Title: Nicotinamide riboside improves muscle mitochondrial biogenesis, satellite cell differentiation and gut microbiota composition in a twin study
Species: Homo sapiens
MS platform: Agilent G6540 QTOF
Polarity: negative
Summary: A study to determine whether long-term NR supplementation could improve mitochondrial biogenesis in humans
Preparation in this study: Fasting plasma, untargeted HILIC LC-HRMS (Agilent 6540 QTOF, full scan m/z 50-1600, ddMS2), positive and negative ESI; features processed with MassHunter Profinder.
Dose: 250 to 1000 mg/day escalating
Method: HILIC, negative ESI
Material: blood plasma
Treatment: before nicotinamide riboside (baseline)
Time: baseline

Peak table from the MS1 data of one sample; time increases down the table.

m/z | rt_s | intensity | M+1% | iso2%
526.994 | 667 | 1.0e3 | - | -
795.004 | 667 | 1.0e3 | - | -
751.003 | 667 | 9.7e2 | - | -
579.000 | 667 | 1.2e3 | - | -
565.003 | 667 | 1.2e3 | - | -
807.000 | 667 | 1.2e3 | - | -
624.997 | 667 | 1.1e3 | - | -
697.003 | 667 | 1.1e3 | - | -
496.994 | 667 | 1.1e3 | - | -
733.008 | 667 | 1.0e3 | - | -
280.986 | 667 | 1.0e3 | - | -
755.005 | 667 | 1.0e3 | - | -
727.006 | 667 | 9.8e2 | - | -
730.998 | 668 | 1.2e3 | - | -
661.000 | 668 | 1.2e3 | - | -
557.000 | 668 | 1.1e3 | - | -
426.994 | 668 | 1.1e3 | - | -
404.996 | 668 | 1.1e3 | - | -
643.003 | 668 | 9.7e2 | - | -
250.994 | 669 | 1.3e3 | - | -
592.998 | 669 | 1.2e3 | - | -
542.999 | 669 | 1.1e3 | - | -
192.991 | 669 | 1.1e3 | - | -
434.999 | 669 | 1.1e3 | - | -
316.994 | 669 | 1.1e3 | - | -
627.004 | 669 | 9.9e2 | - | -
743.006 | 669 | 9.2e2 | - | -
823.012 | 669 | 8.7e2 | - | -
897.011 | 669 | 8.1e2 | - | -
597.000 | 669 | 1.2e3 | - | -
576.995 | 669 | 1.2e3 | - | -
710.997 | 669 | 1.1e3 | - | -
542.991 | 669 | 1.1e3 | - | -
320.999 | 669 | 1.0e3 | - | -
709.001 | 669 | 9.9e2 | - | -
855.003 | 669 | 8.9e2 | - | -
208.985 | 669 | 8.7e2 | - | -
781.000 | 669 | 8.2e2 | - | -
446.995 | 670 | 1.2e3 | - | -
288.996 | 670 | 1.2e3 | - | -
240.991 | 670 | 1.2e3 | - | -
503.001 | 670 | 1.1e3 | - | -
608.996 | 670 | 1.1e3 | - | -
402.994 | 670 | 1.1e3 | - | -
693.001 | 670 | 1.1e3 | - | -
292.988 | 670 | 1.0e3 | - | -
442.999 | 670 | 9.4e2 | - | -
831.003 | 670 | 9.4e2 | - | -
811.001 | 670 | 8.1e2 | - | -
424.991 | 670 | 1.2e3 | - | -
765.000 | 670 | 1.1e3 | - | -
814.997 | 670 | 1.1e3 | - | -
420.994 | 670 | 1.1e3 | - | -
683.003 | 670 | 1.0e3 | - | -
905.004 | 670 | 9.9e2 | - | -
538.991 | 670 | 9.2e2 | - | -
883.003 | 670 | 9.2e2 | - | -
526.998 | 670 | 9.0e2 | - | -
800.999 | 670 | 8.0e2 | - | -
370.996 | 671 | 1.3e3 | - | -
332.997 | 671 | 1.3e3 | - | -
675.005 | 671 | 1.3e3 | - | -
480.995 | 671 | 1.2e3 | - | -
428.993 | 671 | 1.2e3 | - | -
291.002 | 671 | 9.7e2 | - | -
721.007 | 671 | 9.3e2 | - | -
226.991 | 672 | 1.0e3 | - | -
895.004 | 672 | 9.1e2 | - | -
833.006 | 672 | 9.0e2 | - | -
797.002 | 672 | 8.9e2 | - | -
805.000 | 672 | 8.8e2 | - | -
907.005 | 672 | 8.0e2 | - | -
386.987 | 672 | 1.2e3 | - | -
552.995 | 672 | 1.2e3 | - | -
412.994 | 672 | 1.2e3 | - | -
626.995 | 672 | 1.0e3 | - | -
823.001 | 672 | 1.0e3 | - | -
665.004 | 672 | 1.0e3 | - | -
745.001 | 672 | 9.7e2 | - | -
726.997 | 672 | 9.5e2 | - | -
711.008 | 672 | 9.4e2 | - | -
352.996 | 672 | 9.0e2 | - | -
925.011 | 672 | 8.2e2 | - | -
684.995 | 673 | 1.2e3 | - | -
268.985 | 673 | 1.2e3 | - | -
360.993 | 673 | 1.2e3 | - | -
738.998 | 673 | 1.1e3 | - | -
334.994 | 673 | 1.1e3 | - | -
638.999 | 673 | 1.1e3 | - | -
292.993 | 673 | 1.0e3 | - | -
889.005 | 673 | 9.0e2 | - | -
182.989 | 673 | 8.0e2 | - | -
574.992 | 674 | 1.2e3 | - | -
236.981 | 674 | 1.1e3 | - | -
815.002 | 674 | 1.1e3 | - | -
845.006 | 674 | 1.1e3 | - | -
628.998 | 674 | 9.9e2 | - | -
757.002 | 674 | 9.6e2 | - | -
858.996 | 674 | 9.2e2 | - | -
837.003 | 674 | 8.9e2 | - | -
700.994 | 674 | 8.8e2 | - | -
775.006 | 674 | 8.5e2 | - | -
426.988 | 674 | 1.2e3 | - | -
649.000 | 674 | 1.1e3 | - | -
699.002 | 674 | 1.1e3 | - | -
779.006 | 674 | 1.0e3 | - | -
629.004 | 674 | 1.0e3 | - | -
260.997 | 674 | 8.9e2 | - | -
404.993 | 675 | 1.3e3 | - | -
414.996 | 675 | 1.2e3 | - | -
600.999 | 675 | 1.2e3 | - | -
671.006 | 675 | 1.1e3 | - | -
685.003 | 675 | 1.1e3 | - | -
274.996 | 675 | 9.5e2 | - | -
811.009 | 675 | 8.9e2 | - | -
903.007 | 675 | 8.9e2 | - | -
456.992 | 675 | 1.2e3 | - | -
813.002 | 675 | 1.2e3 | - | -
448.997 | 675 | 1.2e3 | - | -
675.005 | 675 | 1.1e3 | - | -
623.000 | 675 | 1.1e3 | - | -
512.999 | 675 | 1.1e3 | - | -
238.996 | 675 | 9.7e2 | - | -
494.993 | 676 | 1.3e3 | - | -
382.995 | 676 | 1.2e3 | - | -
352.991 | 676 | 1.2e3 | - | -
739.009 | 676 | 1.0e3 | - | -
328.997 | 676 | 9.2e2 | - | -
924.998 | 676 | 9.1e2 | - | -
896.993 | 676 | 8.7e2 | - | -
1073.012 | 676 | 8.4e2 | - | -
619.006 | 677 | 1.3e3 | 45 | -
676.997 | 677 | 1.2e3 | - | -
398.996 | 677 | 1.2e3 | - | -
727.007 | 677 | 1.1e3 | - | -
496.993 | 677 | 1.1e3 | - | -
763.003 | 677 | 1.1e3 | - | -
362.991 | 677 | 1.1e3 | - | -
336.991 | 677 | 1.0e3 | - | -
304.994 | 677 | 9.0e2 | - | -
546.995 | 677 | 1.2e3 | - | -
530.999 | 677 | 1.2e3 | - | -
670.997 | 677 | 1.2e3 | - | -
681.005 | 677 | 1.1e3 | - | -
881.004 | 677 | 1.1e3 | - | -
601.008 | 677 | 1.1e3 | - | -
570.996 | 677 | 1.1e3 | - | -
608.994 | 677 | 1.0e3 | - | -
777.003 | 677 | 9.6e2 | - | -
479.001 | 677 | 9.6e2 | - | -
939.010 | 677 | 8.5e2 | - | -
254.989 | 677 | 8.2e2 | - | -
380.993 | 678 | 1.2e3 | - | -
901.008 | 678 | 1.2e3 | - | -
312.991 | 678 | 1.1e3 | - | -
819.005 | 678 | 1.1e3 | - | -
847.006 | 678 | 1.0e3 | - | -
682.994 | 678 | 9.7e2 | - | -
763.010 | 678 | 9.6e2 | - | -
212.995 | 678 | 9.4e2 | - | -
522.993 | 678 | 1.2e3 | - | -
664.996 | 678 | 1.1e3 | - | -
723.003 | 678 | 1.0e3 | - | -
718.996 | 678 | 9.7e2 | - | -
625.006 | 678 | 9.5e2 | - | -
829.008 | 678 | 9.0e2 | - | -
1035.004 | 678 | 8.9e2 | - | -
548.998 | 679 | 1.3e3 | - | -
728.998 | 679 | 1.2e3 | - | -
292.987 | 679 | 1.1e3 | - | -
250.992 | 679 | 1.0e3 | - | -
622.995 | 679 | 9.8e2 | - | -
975.012 | 679 | 9.2e2 | - | -
781.006 | 679 | 9.2e2 | - | -
941.003 | 679 | 8.7e2 | - | -
524.999 | 680 | 1.2e3 | - | -
671.005 | 680 | 1.1e3 | - | -
773.004 | 680 | 1.1e3 | - | -
577.006 | 680 | 1.1e3 | - | -
843.003 | 680 | 9.8e2 | - | -
734.997 | 680 | 9.8e2 | - | -
927.011 | 680 | 9.0e2 | - | -
859.008 | 680 | 8.7e2 | - | -
957.006 | 680 | 8.6e2 | - | -
761.012 | 680 | 8.5e2 | - | -
462.996 | 680 | 1.3e3 | - | -
720.998 | 680 | 1.1e3 | - | -
442.993 | 680 | 1.1e3 | - | -
883.005 | 680 | 8.0e2 | - | -
618.999 | 681 | 1.2e3 | - | -
613.003 | 681 | 1.2e3 | - | -
651.000 | 681 | 1.0e3 | - | -
707.006 | 681 | 9.6e2 | - | -
206.990 | 681 | 8.8e2 | - | -
919.007 | 681 | 8.5e2 | - | -
334.990 | 681 | 1.1e3 | - | -
731.002 | 681 | 1.0e3 | - | -
769.001 | 681 | 1.0e3 | - | -
722.994 | 681 | 9.9e2 | - | -
733.001 | 681 | 8.8e2 | - | -
869.006 | 681 | 8.6e2 | - | -
366.994 | 682 | 1.2e3 | - | -
348.995 | 682 | 1.2e3 | - | -
274.993 | 682 | 1.1e3 | - | -
398.991 | 682 | 1.1e3 | - | -
428.991 | 682 | 1.1e3 | - | -
829.003 | 682 | 1.0e3 | - | -
442.998 | 682 | 1.0e3 | - | -
952.996 | 682 | 9.9e2 | - | -
871.010 | 682 | 8.9e2 | - | -
246.983 | 682 | 8.5e2 | - | -
963.006 | 682 | 8.4e2 | - | -
365.002 | 682 | 8.2e2 | - | -
669.004 | 683 | 1.2e3 | - | -
250.994 | 683 | 1.1e3 | - | -
493.001 | 683 | 1.1e3 | - | -
447.000 | 683 | 1.1e3 | - | -
683.009 | 683 | 1.0e3 | - | -
598.993 | 683 | 1.0e3 | - | -
857.005 | 683 | 1.0e3 | - | -
754.994 | 683 | 9.4e2 | - | -
530.991 | 683 | 9.3e2 | - | -
786.997 | 683 | 8.4e2 | - | -
290.988 | 683 | 8.4e2 | - | -
993.006 | 683 | 8.2e2 | - | -
372.998 | 683 | 1.2e3 | - | -
632.996 | 683 | 1.2e3 | - | -
851.004 | 683 | 1.1e3 | - | -
630.999 | 684 | 1.3e3 | - | -
644.993 | 684 | 1.2e3 | - | -
556.997 | 684 | 1.1e3 | - | -
402.997 | 684 | 1.1e3 | - | -
578.999 | 684 | 1.1e3 | - | -
791.002 | 684 | 1.1e3 | - | -
1069.014 | 684 | 9.1e2 | - | -
807.011 | 684 | 8.4e2 | - | -
824.999 | 684 | 8.1e2 | - | -
589.000 | 685 | 1.2e3 | - | -
747.000 | 685 | 1.1e3 | - | -
466.997 | 685 | 1.1e3 | - | -
609.001 | 685 | 1.0e3 | - | -
636.994 | 685 | 1.0e3 | - | -
757.007 | 685 | 9.1e2 | - | -
892.999 | 685 | 9.1e2 | - | -
895.015 | 685 | 8.0e2 | - | -
304.994 | 685 | 8.0e2 | - | -
448.995 | 685 | 1.1e3 | - | -
657.000 | 685 | 1.1e3 | - | -
527.000 | 685 | 1.0e3 | - | -
735.005 | 685 | 9.8e2 | - | -
113.989 | 685 | 8.5e2 | - | -
392.989 | 686 | 1.1e3 | - | -
352.997 | 686 | 1.1e3 | - | -
755.005 | 686 | 9.3e2 | - | -
176.998 | 686 | 9.2e2 | - | -
500.989 | 686 | 1.1e3 | - | -
785.002 | 686 | 1.0e3 | - | -
899.005 | 686 | 9.9e2 | - | -
805.005 | 686 | 9.7e2 | 46 | -
246.998 | 686 | 8.7e2 | - | -
587.001 | 687 | 1.2e3 | - | -
551.000 | 687 | 1.2e3 | - | -
761.002 | 687 | 1.0e3 | - | -
803.005 | 687 | 9.2e2 | - | -
733.012 | 687 | 9.1e2 | - | -
839.001 | 687 | 9.1e2 | - | -
394.990 | 688 | 1.2e3 | - | -
743.001 | 688 | 1.2e3 | - | -
576.996 | 688 | 1.1e3 | - | -
398.998 | 688 | 9.2e2 | - | -
906.993 | 688 | 8.2e2 | - | -
704.998 | 688 | 1.1e3 | - | -
778.998 | 688 | 1.1e3 | - | -
290.999 | 688 | 9.3e2 | - | -
776.998 | 688 | 8.5e2 | 64 | -
994.998 | 688 | 8.3e2 | - | -
795.007 | 688 | 8.3e2 | - | -
540.990 | 689 | 1.3e3 | - | -
682.998 | 689 | 1.1e3 | - | -
640.999 | 689 | 1.0e3 | - | -
873.006 | 689 | 9.0e2 | - | -
821.005 | 689 | 8.8e2 | - | -
979.012 | 689 | 8.3e2 | - | -
879.000 | 689 | 8.1e2 | - | -
506.994 | 689 | 1.2e3 | - | -
428.997 | 689 | 1.1e3 | - | -
825.008 | 689 | 1.0e3 | - | -
765.007 | 689 | 9.1e2 | - | -
791.006 | 689 | 8.6e2 | - | -
770.999 | 690 | 1.2e3 | - | -
662.995 | 690 | 1.1e3 | - | -
288.993 | 690 | 1.1e3 | - | -
236.983 | 690 | 9.9e2 | - | -
312.990 | 690 | 9.8e2 | - | -
783.003 | 690 | 9.4e2 | - | -
931.006 | 690 | 8.8e2 | - | -
680.996 | 691 | 1.2e3 | - | -
571.002 | 691 | 1.1e3 | - | -
398.992 | 691 | 1.0e3 | - | -
386.994 | 691 | 1.3e3 | - | -
354.994 | 691 | 1.2e3 | - | -
442.990 | 691 | 1.2e3 | - | -
602.996 | 691 | 1.2e3 | - | -
460.995 | 691 | 1.2e3 | - | -
510.997 | 691 | 1.2e3 | - | -
700.997 | 691 | 9.5e2 | - | -
861.001 | 691 | 8.7e2 | - | -
780.996 | 691 | 8.6e2 | - | -
869.001 | 691 | 8.4e2 | - | -
340.998 | 692 | 1.3e3 | - | -
302.989 | 692 | 1.2e3 | - | -
552.999 | 692 | 1.1e3 | - | -
442.996 | 692 | 1.2e3 | - | -
634.999 | 692 | 1.1e3 | - | -
721.002 | 692 | 1.1e3 | - | -
737.000 | 692 | 1.1e3 | - | -
475.000 | 692 | 1.1e3 | - | -
462.998 | 692 | 1.0e3 | - | -
811.004 | 692 | 1.0e3 | - | -
663.006 | 692 | 1.0e3 | - | -
212.996 | 692 | 1.0e3 | - | -
404.994 | 692 | 9.5e2 | - | -
280.993 | 692 | 9.1e2 | - | -
320.997 | 693 | 1.2e3 | - | -
278.990 | 693 | 1.1e3 | - | -
418.989 | 693 | 1.0e3 | - | -
801.004 | 693 | 1.0e3 | - | -
775.000 | 693 | 1.0e3 | - | -
969.012 | 693 | 9.4e2 | - | -
893.006 | 693 | 9.3e2 | - | -
266.990 | 693 | 8.9e2 | - | -
863.003 | 693 | 8.7e2 | - | -
284.998 | 693 | 8.3e2 | - | -
702.991 | 693 | 8.2e2 | - | -
897.006 | 693 | 8.1e2 | - | -
304.988 | 693 | 8.1e2 | - | -
360.996 | 694 | 1.2e3 | - | -
402.994 | 694 | 1.1e3 | - | -
412.994 | 694 | 1.1e3 | - | -
569.006 | 694 | 1.0e3 | - | -
767.003 | 694 | 1.0e3 | - | -
933.007 | 694 | 8.7e2 | - | -
259.000 | 694 | 1.3e3 | - | -
644.999 | 694 | 1.2e3 | - | -
849.004 | 694 | 1.0e3 | - | -
887.005 | 694 | 8.7e2 | - | -
594.996 | 695 | 1.2e3 | - | -
552.993 | 695 | 1.2e3 | - | -
366.992 | 695 | 1.1e3 | - | -
795.001 | 695 | 9.3e2 | - | -
689.007 | 695 | 9.2e2 | - | -
955.007 | 695 | 8.3e2 | - | -
1011.009 | 695 | 8.0e2 | - | -
637.003 | 696 | 1.2e3 | - | -
526.990 | 696 | 1.1e3 | - | -
572.999 | 696 | 1.1e3 | - | -
749.001 | 696 | 1.1e3 | - | -
789.004 | 696 | 1.0e3 | - | -
803.005 | 696 | 9.5e2 | - | -
260.995 | 696 | 9.0e2 | - | -
879.006 | 696 | 8.3e2 | - | -
410.993 | 696 | 1.2e3 | - | -
570.996 | 696 | 1.2e3 | - | -
829.001 | 696 | 9.9e2 | - | -
877.007 | 696 | 9.7e2 | - | -
568.996 | 696 | 9.7e2 | - | -
223.000 | 696 | 8.2e2 | - | -
532.999 | 697 | 1.2e3 | - | -
348.992 | 697 | 1.1e3 | - | -
246.982 | 697 | 1.1e3 | - | -
761.002 | 697 | 1.1e3 | - | -
593.004 | 697 | 9.3e2 | - | -
258.981 | 697 | 8.6e2 | - | -
911.006 | 697 | 8.5e2 | - | -
837.008 | 697 | 8.4e2 | - | -
537.003 | 697 | 1.2e3 | - | -
290.989 | 698 | 1.2e3 | - | -
236.980 | 698 | 1.2e3 | - | -
672.997 | 698 | 1.2e3 | - | -
618.999 | 698 | 1.1e3 | - | -
797.004 | 698 | 1.0e3 | - | -
697.006 | 699 | 1.2e3 | - | -
476.994 | 699 | 1.2e3 | - | -
526.999 | 699 | 1.1e3 | - | -
403.001 | 699 | 1.1e3 | - | -
412.994 | 699 | 1.1e3 | - | -
841.003 | 699 | 9.5e2 | - | -
817.005 | 699 | 9.4e2 | - | -
883.001 | 699 | 8.0e2 | - | -
621.000 | 699 | 1.3e3 | - | -
737.008 | 699 | 9.6e2 | - | -
843.014 | 699 | 8.3e2 | - | -
286.993 | 700 | 1.2e3 | - | -
312.993 | 700 | 1.1e3 | - | -
773.002 | 700 | 1.0e3 | - | -
415.001 | 700 | 8.9e2 | - | -
983.001 | 700 | 8.8e2 | - | -
328.992 | 700 | 8.3e2 | - | -
664.994 | 700 | 1.1e3 | - | -
252.990 | 700 | 1.0e3 | - | -
